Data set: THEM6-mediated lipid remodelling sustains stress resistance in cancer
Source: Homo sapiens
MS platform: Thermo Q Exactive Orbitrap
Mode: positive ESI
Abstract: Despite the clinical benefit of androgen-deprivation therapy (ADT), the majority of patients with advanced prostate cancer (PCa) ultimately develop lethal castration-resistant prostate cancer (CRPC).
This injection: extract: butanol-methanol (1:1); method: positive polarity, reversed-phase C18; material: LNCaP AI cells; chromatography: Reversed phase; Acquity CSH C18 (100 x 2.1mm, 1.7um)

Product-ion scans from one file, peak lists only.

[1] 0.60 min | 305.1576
287.1273 <1> | 305.1573 <100>

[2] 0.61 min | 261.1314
261.1314 <100>

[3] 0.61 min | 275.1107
171.0630 <3> | 275.1103 <100>

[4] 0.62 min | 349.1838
349.1476 <8> | 349.1839 <100>

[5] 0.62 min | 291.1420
89.0597 <1> | 115.0563 <2> | 213.2396 <1> | 259.1151 <2> | 291.1414 <100>

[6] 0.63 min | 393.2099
133.0247 <3> | 250.9408 <4> | 346.2614 <3> | 393.2125 <100>

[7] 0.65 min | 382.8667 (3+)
142.9480 <9> | 164.9302 <68> | 244.8967 <8> | 262.9075 <17> | 266.8784 <46> | 284.8889 <100> | 364.8545 <5>

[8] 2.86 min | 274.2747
76.5596 <1> | 146.1387 <1> | 274.2740 <100>

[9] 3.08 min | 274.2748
68.0097 <1> | 84.3318 <1> | 87.9372 <1> | 90.2589 <1> | 147.3442 <1> | 170.5024 <1> | 274.2741 <100>

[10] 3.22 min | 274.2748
83.9323 <1> | 256.2634 <1> | 274.2741 <100>

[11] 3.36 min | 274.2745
143.8642 <1> | 274.2741 <100>

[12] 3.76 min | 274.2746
228.1026 <1> | 274.2741 <100>

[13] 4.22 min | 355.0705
59.0497 <4> | 73.0470 <29> | 87.0443 <4> | 91.0576 <10> | 103.0756 <100> | 104.0787 <15> | 175.1336 <5> | 214.1382 <4> | 238.8817 <5> | 256.8902 <47> | 274.9000 <52> | 285.0092 <27> | 355.0712 <46>

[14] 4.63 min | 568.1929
73.0471 <15> | 149.0451 <6> | 223.0643 <23> | 225.0463 <4> | 237.0794 <58> | 281.0510 <18> | 285.0100 <13> | 297.0819 <4> | 299.0619 <70> | 341.0157 <5> | 355.0698 <100> | 359.0286 <12> | 371.1003 <26> | 415.0366 <13>

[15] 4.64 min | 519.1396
73.0470 <12> | 91.0578 <5> | 149.0453 <21> | 167.0558 <18> | 180.9046 <4> | 281.0524 <22> | 299.0619 <100> | 344.9757 <7> | 359.0298 <8> | 402.8089 <5> | 415.0374 <15> | 420.8160 <4>

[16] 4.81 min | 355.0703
73.0470 <27> | 91.0576 <8> | 103.0755 <100> | 104.0786 <21> | 238.7472 <5> | 256.8900 <41> | 266.9990 <6> | 274.9019 <35> | 285.0075 <32> | 355.0707 <56>

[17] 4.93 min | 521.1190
223.0637 <100> | 225.0434 <26> | 281.0503 <20> | 299.0617 <87> | 415.0369 <5>

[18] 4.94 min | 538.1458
223.0638 <100> | 225.0420 <6> | 281.0509 <23> | 297.0821 <6> | 299.0616 <81> | 503.1051 <6>

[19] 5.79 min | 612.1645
223.0637 <44> | 225.0424 <5> | 281.0499 <21> | 297.0830 <30> | 299.0619 <100> | 355.0703 <60>

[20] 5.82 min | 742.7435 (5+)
321.6787 <6> | 404.2891 <6> | 425.7689 <7> | 528.7800 <55> | 546.7900 <100> | 626.7611 <10> | 644.7672 <39> | 722.2178 <8> | 752.8947 <8> | 1140.5159 <8> | 1224.5988 <8> | 1310.0834 <8> | 3224.6011 <12> | 3611.3608 <11>

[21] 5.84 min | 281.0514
150.0269 <23> | 151.0284 <15> | 155.1030 <11> | 182.9515 <11> | 242.9994 <13> | 281.0510 <100>

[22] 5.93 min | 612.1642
223.0635 <56> | 225.0426 <6> | 281.0508 <34> | 285.0089 <4> | 297.0825 <40> | 299.0613 <100> | 355.0697 <95> | 371.1001 <6> | 373.0803 <4>

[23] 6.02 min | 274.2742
84.0298 <1> | 274.2741 <100>

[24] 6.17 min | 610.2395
73.0468 <5> | 149.0454 <16> | 201.9299 <5> | 223.0651 <8> | 239.0958 <6> | 244.7815 <4> | 281.0516 <20> | 285.0106 <5> | 299.0616 <100> | 355.0721 <31> | 355.1110 <4> | 359.0305 <7> | 368.1041 <4> | 415.0363 <26> | 503.1067 <8>

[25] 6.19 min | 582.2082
237.0793 <100>

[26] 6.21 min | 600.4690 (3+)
133.0856 <26> | 160.8625 <4> | 177.1128 <8> | 179.6747 <4> | 197.6755 <4> | 242.7009 <4> | 284.8889 <7> | 291.3957 <5> | 295.8107 <5> | 301.0174 <5> | 382.8647 <9> | 386.8370 <25> | 404.8475 <100> | 415.2543 <54> | 444.2177 <5> | 484.6034 <6> | 579.5206 <5> | 600.4745 <9>

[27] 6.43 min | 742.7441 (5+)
287.9504 <5> | 304.9847 <5> | 390.8129 <6> | 510.7720 <8> | 528.7803 <45> | 546.7896 <100> | 626.7605 <8> | 644.7677 <12> | 1049.9154 <7> | 1201.8491 <7> | 1213.2926 <9> | 1235.0710 <7> | 1266.3682 <6> | 2572.2458 <9>

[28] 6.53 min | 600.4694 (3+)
133.0855 <21> | 164.9305 <8> | 177.1118 <22> | 230.3931 <4> | 233.5031 <4> | 284.8904 <6> | 317.2112 <4> | 331.2338 <5> | 386.8365 <38> | 404.8479 <100> | 415.2544 <41> | 600.4692 <10> | 607.7422 <6> | 1179.5247 <7>

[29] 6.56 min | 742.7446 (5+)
408.8120 <6> | 457.5618 <6> | 489.7036 <7> | 510.7701 <13> | 523.6257 <6> | 528.7781 <71> | 546.7880 <100> | 552.8251 <6> | 584.5259 <8> | 644.7683 <39> | 817.5120 <7> | 987.3876 <7> | 1252.5945 <8> | 2759.8665 <10> | 2870.9048 <10>

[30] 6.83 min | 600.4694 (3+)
133.0855 <25> | 177.1119 <8> | 260.5396 <4> | 280.6350 <4> | 284.8891 <18> | 327.1985 <4> | 386.8381 <23> | 404.8474 <100> | 415.2537 <48> | 600.4681 <5> | 757.7832 <5> | 1054.9934 <6>
